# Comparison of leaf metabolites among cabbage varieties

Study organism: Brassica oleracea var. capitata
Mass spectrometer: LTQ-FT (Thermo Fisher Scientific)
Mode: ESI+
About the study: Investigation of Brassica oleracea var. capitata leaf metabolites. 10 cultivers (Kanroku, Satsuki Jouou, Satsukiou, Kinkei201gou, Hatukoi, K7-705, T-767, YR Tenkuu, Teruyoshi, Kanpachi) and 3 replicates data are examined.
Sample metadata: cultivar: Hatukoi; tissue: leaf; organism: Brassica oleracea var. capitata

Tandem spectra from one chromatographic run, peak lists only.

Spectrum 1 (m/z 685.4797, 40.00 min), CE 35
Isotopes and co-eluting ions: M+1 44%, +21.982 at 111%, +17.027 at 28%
291.1055, 0.145
317.1537, 0.245
333.2245, 0.045
341.1792, 0.208
349.7971, 0.057
355.1337, 0.113
356.2285, 0.180
365.2309, 0.233
404.0079, 0.051
407.4949, 0.099
415.0952, 0.045
425.3421, 0.110
429.0896, 0.100
429.8349, 0.106
447.2224, 0.145
473.2689, 0.076
487.2693, 0.083
499.4016, 0.126
569.1026, 0.052
572.4764, 0.083
573.5438, 1.000
587.4208, 0.409
606.3919, 0.079
629.4436, 0.138
638.9420, 0.168
648.6362, 0.098
652.4648, 0.054
667.4653, 0.352

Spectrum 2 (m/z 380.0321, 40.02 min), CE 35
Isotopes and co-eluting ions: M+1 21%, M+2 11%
311.9471, 1.000

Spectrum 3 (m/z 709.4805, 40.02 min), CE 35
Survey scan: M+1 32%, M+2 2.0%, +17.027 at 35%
317.3195, 0.017
505.4700, 0.010
561.6098, 0.011
579.3499, 0.019
597.4326, 1.000
611.3574, 0.013
691.3382, 0.048

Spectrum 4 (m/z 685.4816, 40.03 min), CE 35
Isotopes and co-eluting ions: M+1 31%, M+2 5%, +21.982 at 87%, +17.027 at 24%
317.3598, 0.297
327.1004, 0.107
335.0079, 0.061
341.1717, 0.132
361.2332, 0.043
373.4060, 0.074
393.1656, 0.177
405.1049, 0.243
410.9297, 0.042
473.3764, 0.051
569.5434, 0.054
573.4361, 0.976
587.5717, 0.817
597.0687, 0.114
638.3648, 0.474
652.0790, 0.111
658.3979, 0.081
667.3675, 1.000

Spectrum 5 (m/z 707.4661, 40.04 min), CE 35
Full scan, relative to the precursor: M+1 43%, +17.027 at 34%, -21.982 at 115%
261.2248, 0.014
317.1714, 0.016
425.4230, 0.011
433.2468, 0.012
451.4294, 0.011
469.2191, 0.012
471.1420, 0.011
471.9476, 0.015
521.1785, 0.010
539.3640, 0.015
559.5376, 0.019
573.2789, 0.027
577.4183, 0.023
595.5028, 1.000
613.6095, 0.049
675.4824, 0.021
684.3882, 0.010
689.4006, 0.013

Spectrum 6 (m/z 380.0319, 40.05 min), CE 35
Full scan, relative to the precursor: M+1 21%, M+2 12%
311.9272, 1.000

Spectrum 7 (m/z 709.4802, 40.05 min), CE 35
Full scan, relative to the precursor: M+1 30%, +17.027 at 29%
317.3781, 0.011
523.6470, 0.013
561.4531, 0.018
579.1553, 0.023
596.8189, 0.079
597.5907, 1.000
611.1785, 0.014
691.6111, 0.037

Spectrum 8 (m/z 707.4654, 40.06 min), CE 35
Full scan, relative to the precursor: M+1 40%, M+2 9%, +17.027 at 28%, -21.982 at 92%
339.2158, 0.013
371.2461, 0.017
439.5300, 0.012
469.1751, 0.015
487.7416, 0.012
521.4761, 0.012
534.8493, 0.015
559.5864, 0.014
573.5389, 0.040
577.4073, 0.013
595.5129, 1.000
609.5513, 0.031
613.6041, 0.052
664.5231, 0.013
670.3966, 0.011
675.6064, 0.013
689.3618, 0.020

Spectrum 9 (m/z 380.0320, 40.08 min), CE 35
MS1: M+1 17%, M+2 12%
311.9281, 1.000

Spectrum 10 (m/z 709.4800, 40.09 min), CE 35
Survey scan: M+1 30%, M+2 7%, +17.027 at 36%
523.3347, 0.010
579.4605, 0.015
596.3371, 0.079
597.4366, 1.000
611.3884, 0.012
691.4948, 0.018

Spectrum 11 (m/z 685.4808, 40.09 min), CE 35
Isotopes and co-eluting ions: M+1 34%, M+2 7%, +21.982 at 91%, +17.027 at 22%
195.9602, 0.047
247.0270, 0.074
261.0946, 0.116
299.1062, 0.065
317.2964, 0.246
349.3154, 0.025
367.1828, 0.043
405.0597, 0.047
413.2285, 0.096
423.3030, 0.035
430.2137, 0.029
433.2965, 0.025
473.4228, 0.085
477.5015, 0.113
485.4484, 0.111
503.1107, 0.113
573.3185, 1.000
581.9536, 0.039
587.4263, 0.052
605.3299, 0.027
607.2401, 0.027
627.6299, 0.104
653.2740, 0.133
667.0882, 0.384
668.4658, 0.135

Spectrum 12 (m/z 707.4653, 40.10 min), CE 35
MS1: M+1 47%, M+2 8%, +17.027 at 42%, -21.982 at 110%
301.3696, 0.012
451.4940, 0.014
493.4968, 0.011
521.3492, 0.019
539.5635, 0.020
559.6464, 0.013
573.3312, 0.023
577.5511, 0.027
595.4877, 1.000
609.4895, 0.013
613.4903, 0.043
675.4066, 0.023
689.3867, 0.039

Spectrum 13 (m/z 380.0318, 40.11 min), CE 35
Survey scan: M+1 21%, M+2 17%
311.9557, 1.000

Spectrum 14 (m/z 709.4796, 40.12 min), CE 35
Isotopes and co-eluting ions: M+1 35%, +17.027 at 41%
317.1798, 0.016
523.2647, 0.015
541.4764, 0.015
579.6011, 0.023
596.9801, 0.217
597.5866, 1.000
691.5325, 0.024

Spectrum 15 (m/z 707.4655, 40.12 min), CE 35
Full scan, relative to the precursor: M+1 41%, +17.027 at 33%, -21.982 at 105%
319.6612, 0.014
333.1872, 0.011
353.1249, 0.011
429.0264, 0.020
447.1425, 0.016
451.2327, 0.016
465.3658, 0.011
479.0510, 0.012
521.4473, 0.018
529.9276, 0.012
539.5095, 0.023
559.5159, 0.020
573.4602, 0.012
577.6172, 0.027
595.5290, 1.000
609.5587, 0.022
613.4180, 0.088
675.3408, 0.014
689.4556, 0.031

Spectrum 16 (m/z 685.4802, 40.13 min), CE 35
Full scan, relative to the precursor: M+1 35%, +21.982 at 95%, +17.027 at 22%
296.2933, 0.134
313.2616, 0.109
334.4056, 0.071
349.1655, 0.142
414.9840, 0.082
429.2784, 0.060
431.2222, 0.337
432.9789, 0.136
441.3146, 0.216
449.1368, 0.227
473.0278, 0.069
476.3704, 0.059
513.5042, 0.452
555.6882, 0.253
573.2943, 1.000
587.3201, 0.880
591.7062, 0.491
598.4528, 0.118
631.3586, 0.172
642.6019, 0.279
653.2007, 0.069
666.9477, 0.568
668.3989, 0.229

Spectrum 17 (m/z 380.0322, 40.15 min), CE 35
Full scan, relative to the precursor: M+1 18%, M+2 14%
311.8951, 1.000

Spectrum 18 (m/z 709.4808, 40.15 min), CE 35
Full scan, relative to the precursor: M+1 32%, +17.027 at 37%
523.4874, 0.011
561.6808, 0.011
579.5618, 0.014
597.4173, 1.000
611.4220, 0.034
690.8984, 0.013
691.5439, 0.019

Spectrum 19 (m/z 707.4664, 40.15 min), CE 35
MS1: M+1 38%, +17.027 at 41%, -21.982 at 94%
333.1443, 0.016
395.3916, 0.010
405.0223, 0.011
451.2921, 0.015
503.3894, 0.020
521.6841, 0.012
539.4185, 0.036
559.4158, 0.012
573.4788, 0.021
577.6125, 0.031
595.4360, 1.000
609.7291, 0.015
613.4485, 0.031
689.3865, 0.040

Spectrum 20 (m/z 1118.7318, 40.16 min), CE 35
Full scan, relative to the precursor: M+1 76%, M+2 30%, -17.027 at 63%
619.2609, 0.175
839.8142, 1.000
910.4830, 0.410
970.4647, 0.377
1071.9310, 0.196
1089.6086, 0.464
1091.5884, 0.986

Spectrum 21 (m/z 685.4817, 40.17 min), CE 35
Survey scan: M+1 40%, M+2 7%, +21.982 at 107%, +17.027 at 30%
317.1982, 0.247
335.1072, 0.117
342.0325, 0.076
344.9833, 0.415
389.0236, 0.245
391.2310, 0.237
405.2582, 0.038
407.0915, 0.130
415.3745, 0.039
428.7842, 0.524
430.0991, 0.315
441.4589, 0.165
451.4019, 0.214
463.2975, 0.134
471.9080, 0.092
503.8547, 0.230
517.4670, 0.137
528.9099, 0.370
573.2084, 1.000
587.4182, 0.994
598.7496, 0.180
626.3481, 0.049
627.3434, 0.274
639.9321, 0.305
657.3746, 0.118
667.3585, 0.241

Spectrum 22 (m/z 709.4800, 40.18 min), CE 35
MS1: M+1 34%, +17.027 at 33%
453.0873, 0.017
471.2439, 0.017
505.5504, 0.010
541.4919, 0.011
579.3664, 0.024
590.6396, 0.011
597.4177, 1.000
611.4059, 0.022
615.6131, 0.014
691.2360, 0.027

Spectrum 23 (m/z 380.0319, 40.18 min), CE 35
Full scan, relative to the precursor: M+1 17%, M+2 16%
311.8923, 1.000

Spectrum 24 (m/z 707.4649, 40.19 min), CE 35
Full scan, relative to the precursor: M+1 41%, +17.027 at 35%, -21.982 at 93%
307.2538, 0.012
351.2543, 0.011
417.3964, 0.010
439.2924, 0.010
475.4496, 0.014
485.1677, 0.011
489.3374, 0.018
503.2731, 0.011
521.8519, 0.029
535.7947, 0.011
537.8946, 0.012
539.6292, 0.024
540.3949, 0.012
541.3033, 0.013
559.4556, 0.033
573.7563, 0.010
577.4960, 0.024
595.4368, 1.000
609.3829, 0.028
613.5737, 0.103
689.5081, 0.046

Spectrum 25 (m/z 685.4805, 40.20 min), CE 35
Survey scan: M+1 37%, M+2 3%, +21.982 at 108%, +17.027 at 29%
239.1091, 0.053
275.2044, 0.123
315.2332, 0.148
317.3022, 0.493
349.3677, 0.031
385.1742, 0.089
405.2886, 0.026
428.9430, 0.053
444.5041, 0.089
473.0824, 0.072
475.7606, 0.043
499.3795, 0.240
503.4976, 0.098
541.2925, 0.073
573.4527, 1.000
586.8903, 0.177
587.5063, 0.307
596.8975, 0.059
627.2635, 0.041
629.6556, 0.108
638.5367, 0.051
642.5560, 0.062
649.5160, 0.076
667.3313, 0.314

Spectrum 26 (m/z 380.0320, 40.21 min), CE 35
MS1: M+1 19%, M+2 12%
311.9563, 1.000

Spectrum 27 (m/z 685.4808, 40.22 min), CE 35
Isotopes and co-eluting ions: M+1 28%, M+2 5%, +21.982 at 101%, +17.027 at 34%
254.9654, 0.041
275.3312, 0.067
278.8999, 0.052
291.1828, 0.052
317.2126, 0.044
342.2541, 0.039
349.1653, 0.104
405.3461, 0.057
417.3506, 0.022
429.0438, 0.028
434.1509, 0.030
476.1794, 0.015
512.7499, 0.019
528.7302, 0.030
555.4003, 0.054
561.4715, 0.100
569.4197, 0.019
573.4878, 1.000
587.4042, 0.309
593.5562, 0.057
605.4308, 0.043
621.3723, 0.111
637.2902, 0.029
639.1578, 0.067
654.6295, 0.141
657.7134, 0.029
667.3862, 0.327

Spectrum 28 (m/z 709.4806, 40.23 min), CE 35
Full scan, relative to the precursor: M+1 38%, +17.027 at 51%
317.3037, 0.018
485.2894, 0.011
523.3467, 0.019
579.5709, 0.021
595.5064, 0.012
596.8330, 0.163
597.4683, 1.000
611.4466, 0.025
677.3772, 0.013
691.4702, 0.041

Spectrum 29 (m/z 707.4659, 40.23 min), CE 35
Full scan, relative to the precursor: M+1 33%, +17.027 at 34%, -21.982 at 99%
275.2606, 0.010
317.2307, 0.016
336.9942, 0.012
429.3694, 0.029
447.1093, 0.018
453.3429, 0.013
493.5306, 0.025
503.3418, 0.021
521.6801, 0.016
531.7338, 0.014
535.4548, 0.012
539.3641, 0.018
559.6653, 0.013
573.4880, 0.015
577.3122, 0.035
583.4694, 0.010
595.5358, 1.000
609.2936, 0.019
613.5593, 0.066
675.5657, 0.023
689.0204, 0.029

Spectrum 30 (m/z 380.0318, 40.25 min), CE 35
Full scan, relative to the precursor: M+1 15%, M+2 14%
311.9351, 1.000

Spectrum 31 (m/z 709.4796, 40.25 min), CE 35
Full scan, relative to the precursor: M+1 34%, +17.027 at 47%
471.4259, 0.012
541.4842, 0.015
561.3377, 0.013
579.7512, 0.018
595.1698, 0.014
595.8671, 0.015
596.9443, 0.100
597.5984, 1.000
611.5150, 0.024
615.5862, 0.012
691.4581, 0.025

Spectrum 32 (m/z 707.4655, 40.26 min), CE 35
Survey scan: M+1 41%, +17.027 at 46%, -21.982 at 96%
317.2504, 0.011
347.1852, 0.011
411.4641, 0.014
433.5212, 0.011
445.4294, 0.015
447.5215, 0.015
471.5778, 0.010
521.2571, 0.026
525.4794, 0.011
539.4385, 0.015
577.5921, 0.044
595.4366, 1.000
609.3618, 0.026
613.6312, 0.050
675.5244, 0.017
688.7836, 0.025
689.4984, 0.021

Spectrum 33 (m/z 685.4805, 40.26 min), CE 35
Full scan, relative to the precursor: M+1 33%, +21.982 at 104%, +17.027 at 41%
261.2914, 0.282
299.1177, 0.248
317.3649, 0.187
335.2737, 0.124
387.3680, 0.094
401.2797, 0.233
405.3622, 0.270
410.9682, 0.247
412.1293, 0.134
413.8436, 0.124
429.1561, 0.788
441.2592, 0.114
472.3955, 0.104
473.3597, 0.878
483.3466, 0.177
503.2563, 0.254
512.3779, 0.123
517.2355, 0.213
524.4625, 0.180
570.0845, 0.484
573.3351, 1.000
587.4865, 0.778
605.5767, 0.196
627.0371, 0.120
650.5118, 0.292
658.3481, 0.320
667.4022, 0.505
672.1933, 0.186

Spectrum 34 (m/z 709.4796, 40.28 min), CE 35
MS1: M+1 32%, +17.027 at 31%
317.2658, 0.013
523.4606, 0.012
561.5992, 0.011
579.6164, 0.017
597.4675, 1.000
611.2636, 0.013
690.2537, 0.010
691.2306, 0.027

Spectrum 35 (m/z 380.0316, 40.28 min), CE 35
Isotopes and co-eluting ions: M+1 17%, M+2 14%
311.9609, 1.000

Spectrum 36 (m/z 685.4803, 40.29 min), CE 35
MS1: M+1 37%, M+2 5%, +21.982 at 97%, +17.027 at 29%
222.8502, 0.062
237.2060, 0.107
317.1270, 0.227
335.2450, 0.041
347.2927, 0.032
405.1046, 0.216
429.0554, 0.077
430.0070, 0.062
439.2844, 0.083
442.0272, 0.046
448.7062, 0.067
467.3486, 0.056
471.2941, 0.080
517.6153, 0.031
555.6178, 0.040
567.1991, 0.148
573.3685, 1.000
587.2096, 0.296
605.6605, 0.082
619.4415, 0.466
626.6690, 0.037
628.8800, 0.077
629.4826, 0.182
630.8491, 0.083
640.9397, 0.092
641.7339, 0.135
643.4609, 0.111
667.1879, 0.327

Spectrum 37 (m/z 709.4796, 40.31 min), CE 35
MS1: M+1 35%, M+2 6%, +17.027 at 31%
317.3936, 0.011
505.3695, 0.014
523.6093, 0.011
579.6744, 0.020
595.6626, 0.011
597.3904, 1.000
611.4241, 0.018
614.4103, 0.010
691.4337, 0.025

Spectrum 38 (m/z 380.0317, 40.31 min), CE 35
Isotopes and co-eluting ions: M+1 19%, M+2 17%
311.9294, 1.000

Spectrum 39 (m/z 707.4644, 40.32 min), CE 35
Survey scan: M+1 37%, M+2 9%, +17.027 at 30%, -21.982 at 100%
317.3408, 0.010
365.2213, 0.011
373.2322, 0.017
428.9443, 0.019
439.4645, 0.011
469.2923, 0.024
485.4646, 0.013
491.3578, 0.011
503.5441, 0.019
521.6210, 0.051
539.3882, 0.027
541.4419, 0.020
577.5880, 0.048
587.5368, 0.014
595.4288, 1.000
609.4852, 0.028
613.5692, 0.063
689.4181, 0.027
690.5583, 0.012

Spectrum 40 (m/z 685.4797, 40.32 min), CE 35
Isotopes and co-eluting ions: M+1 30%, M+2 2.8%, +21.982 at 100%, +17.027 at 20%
238.1132, 0.133
239.2980, 0.065
311.3873, 0.105
317.1892, 0.534
422.8116, 0.035
432.9431, 0.091
473.3851, 0.345
497.3862, 0.022
513.5522, 0.128
561.1943, 0.027
569.4424, 0.163
573.4808, 1.000
581.5480, 0.078
598.4672, 0.087
611.2742, 0.061
627.1119, 0.160
639.0286, 0.109
657.2131, 0.097
658.1207, 0.067
667.2878, 0.601
668.3352, 0.070

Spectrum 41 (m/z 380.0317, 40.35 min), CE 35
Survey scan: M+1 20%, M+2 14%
311.9197, 1.000

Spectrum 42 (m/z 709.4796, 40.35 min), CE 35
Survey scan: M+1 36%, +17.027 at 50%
317.2776, 0.028
541.1398, 0.010
579.4619, 0.028
596.9518, 0.178
597.6207, 1.000
611.5560, 0.019
691.3682, 0.039

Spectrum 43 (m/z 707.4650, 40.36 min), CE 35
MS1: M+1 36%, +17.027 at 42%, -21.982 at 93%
499.2576, 0.013
503.3089, 0.011
521.4235, 0.029
539.5125, 0.041
577.3837, 0.021
595.4278, 1.000
609.3072, 0.012
613.5936, 0.054
689.2946, 0.013

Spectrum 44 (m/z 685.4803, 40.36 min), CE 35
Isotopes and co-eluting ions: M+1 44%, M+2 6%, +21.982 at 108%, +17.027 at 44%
257.2835, 0.059
292.9492, 0.039
303.1247, 0.028
315.2478, 0.027
317.1768, 0.284
319.1915, 0.051
335.0880, 0.127
349.2259, 0.033
356.1773, 0.101
357.2828, 0.104
386.1317, 0.043
394.3031, 0.033
429.9393, 0.069
499.4033, 0.049
538.4003, 0.107
568.3937, 0.187
573.4497, 1.000
587.3802, 0.182
597.2978, 0.090
629.6609, 0.047
649.6083, 0.065
653.3871, 0.118
667.3101, 0.411

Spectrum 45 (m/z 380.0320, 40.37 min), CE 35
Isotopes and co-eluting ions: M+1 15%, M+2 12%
311.8916, 1.000

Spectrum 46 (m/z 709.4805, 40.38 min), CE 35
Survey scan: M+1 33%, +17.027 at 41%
317.2814, 0.024
453.3702, 0.011
487.4366, 0.010
523.3746, 0.017
561.4648, 0.010
579.6358, 0.015
596.0190, 0.063
596.9638, 0.168
597.5798, 1.000
611.5908, 0.035
615.5234, 0.018
691.4185, 0.042

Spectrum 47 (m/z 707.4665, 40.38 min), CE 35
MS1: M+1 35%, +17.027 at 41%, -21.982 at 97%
255.1277, 0.013
333.2975, 0.013
352.4205, 0.010
359.1442, 0.012
429.2154, 0.016
449.2800, 0.015
471.1868, 0.014
503.5477, 0.024
511.2720, 0.013
521.5859, 0.043
535.4330, 0.011
539.6177, 0.020
549.4219, 0.013
559.3878, 0.017
577.5587, 0.014
595.5007, 1.000
609.4170, 0.046
613.3432, 0.094
613.9684, 0.014
637.5401, 0.014
671.5831, 0.010
675.3074, 0.028
689.5967, 0.033
690.8660, 0.014

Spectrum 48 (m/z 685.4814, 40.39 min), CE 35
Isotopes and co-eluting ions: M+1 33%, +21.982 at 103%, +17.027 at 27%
212.2629, 0.256
277.2766, 0.072
331.0941, 0.107
333.3041, 0.089
337.2461, 0.182
349.0558, 0.384
389.4221, 0.238
419.0854, 0.185
430.1758, 0.083
436.1179, 0.095
441.0819, 0.154
447.2039, 0.265
474.5737, 0.090
475.3314, 0.360
557.3998, 0.233
573.4136, 1.000
587.4548, 0.783
627.3202, 0.460
639.4853, 0.155
667.7289, 0.659

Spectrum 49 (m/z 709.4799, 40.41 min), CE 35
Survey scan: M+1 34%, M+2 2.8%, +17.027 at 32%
317.2278, 0.014
541.5131, 0.011
579.5359, 0.017
597.4234, 1.000
614.5025, 0.010
691.2972, 0.024

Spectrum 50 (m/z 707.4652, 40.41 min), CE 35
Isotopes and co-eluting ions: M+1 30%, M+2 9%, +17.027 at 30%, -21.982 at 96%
365.0427, 0.014
379.2842, 0.015
423.3862, 0.010
429.1777, 0.013
461.5251, 0.011
475.4848, 0.013
485.4855, 0.022
499.3896, 0.015
503.3149, 0.022
521.6497, 0.032
525.3610, 0.010
539.2993, 0.018
577.7436, 0.012
595.5256, 1.000
609.3624, 0.049
613.3975, 0.041
689.5717, 0.035

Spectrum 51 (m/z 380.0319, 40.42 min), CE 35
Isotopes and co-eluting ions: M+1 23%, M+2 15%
311.9099, 1.000
